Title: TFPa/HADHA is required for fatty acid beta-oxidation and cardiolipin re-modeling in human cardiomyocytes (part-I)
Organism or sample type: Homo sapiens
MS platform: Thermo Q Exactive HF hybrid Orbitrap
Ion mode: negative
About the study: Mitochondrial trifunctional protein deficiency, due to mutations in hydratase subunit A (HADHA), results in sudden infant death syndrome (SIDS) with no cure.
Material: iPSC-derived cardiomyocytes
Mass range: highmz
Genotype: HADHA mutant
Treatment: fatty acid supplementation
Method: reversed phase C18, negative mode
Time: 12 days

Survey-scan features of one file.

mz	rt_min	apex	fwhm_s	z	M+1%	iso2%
1615.932	8.70	3.5e4	1	-	-	-
1296.885	8.70	3.5e4	4	1	81	-
1564.885	8.70	3.0e4	2	-	-	-
1693.961	8.70	2.7e4	1	1	89	-
1607.003	8.71	1.7e5	5	1	71	-
1433.986	8.71	1.5e5	6	1	79	-
1485.977	8.71	1.1e5	6	-	-	-
1585.958	8.71	8.4e4	5	-	-	-
1599.982	8.71	8.1e4	5	-	-	-
1487.994	8.71	5.9e4	6	-	-	-
1681.983	8.71	4.5e4	6	-	-	-
1484.931	8.71	3.6e4	4	-	-	-
1668.956	8.71	3.0e4	5	-	-	-
1704.960	8.71	2.3e4	1	-	-	-
1222.910	8.71	2.2e4	1	-	-	-
1479.904	8.71	5.6e4	4	1	135	-
1588.920	8.71	4.8e4	2	-	-	-
1679.958	8.71	4.8e4	4	-	-	-
1562.969	8.71	2.7e4	1	-	-	-
1741.947	8.71	2.3e4	1	-	-	-
1550.015	8.71	1.0e5	2	-	-	-
1663.951	8.71	3.8e4	1	-	-	-
1629.962	8.71	3.5e4	1	1	98	-
1563.883	8.71	2.8e4	3	-	-	-
1699.941	8.71	2.3e4	4	-	-	-
1270.867	8.72	2.3e4	2	-	-	-
1469.943	8.73	1.5e5	5	-	-	-
1587.920	8.73	4.1e4	3	-	-	-
1592.975	8.73	3.7e4	1	-	-	-
1627.946	8.73	3.7e4	2	-	-	-
1547.963	8.73	3.6e4	1	-	-	-
1669.938	8.73	3.4e4	4	1	93	108
1411.970	8.73	2.8e4	1	-	-	-
1515.947	8.73	1.4e5	4	1	90	-
1510.952	8.73	1.4e5	3	-	-	-
1611.975	8.73	1.2e5	4	1	95	-
1597.958	8.73	7.2e4	3	1	113	-
1590.908	8.73	4.4e4	3	-	-	-
1426.817	8.73	4.4e4	2	-	-	-
1680.958	8.73	3.3e4	3	-	-	-
1629.934	8.73	3.1e4	2	-	-	-
1488.958	8.73	2.9e4	1	-	-	-
1483.466	8.73	2.5e4	1	-	-	-
1620.930	8.73	2.4e4	2	-	-	-
1697.930	8.74	2.5e4	1	-	-	-
1511.957	8.74	9.9e4	4	1	53	-
1427.150	8.74	6.8e4	2	-	-	-
1605.957	8.74	6.5e4	1	-	-	-
1591.905	8.74	4.7e4	2	1	81	-
1518.962	8.74	2.6e4	3	-	-	-
1435.996	8.75	7.8e4	8	-	-	-
1614.946	8.75	7.5e4	2	1	90	-
1609.955	8.75	4.8e4	1	-	-	-
1459.464	8.75	3.9e4	1	-	-	-
1653.944	8.76	3.3e4	2	-	-	-
1548.903	8.76	3.4e4	3	-	-	-
1572.952	8.78	1.1e5	2	-	-	-
1426.776	8.78	8.2e4	5	-	-	-
1526.911	8.78	7.7e4	2	1	87	-
1514.970	8.78	6.1e4	4	-	-	-
1616.927	8.78	5.8e4	2	-	-	-
1492.951	8.78	5.7e4	2	-	-	-
1544.980	8.78	5.6e4	2	-	-	-
1634.966	8.78	5.5e4	2	-	-	-
1574.962	8.78	4.7e4	2	-	-	-
1408.944	8.78	4.6e4	1	-	-	-
1631.968	8.79	1.8e5	4	-	-	-
1613.937	8.79	9.9e4	2	-	-	-
1410.987	8.79	6.0e4	5	-	-	-
1387.781	8.79	4.1e4	2	-	-	-
1623.967	8.79	1.5e5	4	-	-	-
1451.719	8.79	1.4e5	5	-	-	-
1491.949	8.79	1.3e5	2	-	-	-
1459.991	8.79	7.9e4	2	-	-	-
1452.332	8.79	7.4e4	4	-	-	-
1394.917	8.79	4.0e4	3	-	-	-
1463.474	8.79	3.6e4	2	-	-	-
1458.464	8.79	9.3e4	2	-	-	-
1609.956	8.79	6.3e4	2	-	-	-
1637.989	8.80	1.8e5	9	1	91	-
1470.953	8.80	1.8e5	9	2	141	-
1552.918	8.80	1.7e5	4	1	70	-
1472.469	8.80	1.4e5	3	-	-	-
1625.974	8.80	7.0e4	5	-	-	-
1467.321	8.80	3.1e4	1	-	-	-
1600.008	8.80	7.1e4	5	1	110	-
1574.901	8.80	2.8e4	3	-	-	-
1436.991	8.81	8.7e4	4	-	-	-
1454.175	8.81	1.5e5	4	-	-	-
1571.949	8.81	1.2e5	3	-	-	-
1767.268	8.81	5.5e4	2	-	-	-
1633.965	8.82	1.0e5	2	-	-	-
1222.908	8.82	5.5e4	2	1	101	-
1452.271	8.82	1.7e5	5	2	218	-
1481.453	8.82	5.9e4	2	-	-	-
1573.909	8.82	4.9e4	5	-	-	-
1408.946	8.82	4.9e4	2	-	-	-
1492.951	8.82	4.4e4	2	-	-	-
1489.942	8.83	1.9e5	2	1	109	-
1453.787	8.83	1.8e5	5	-	-	-
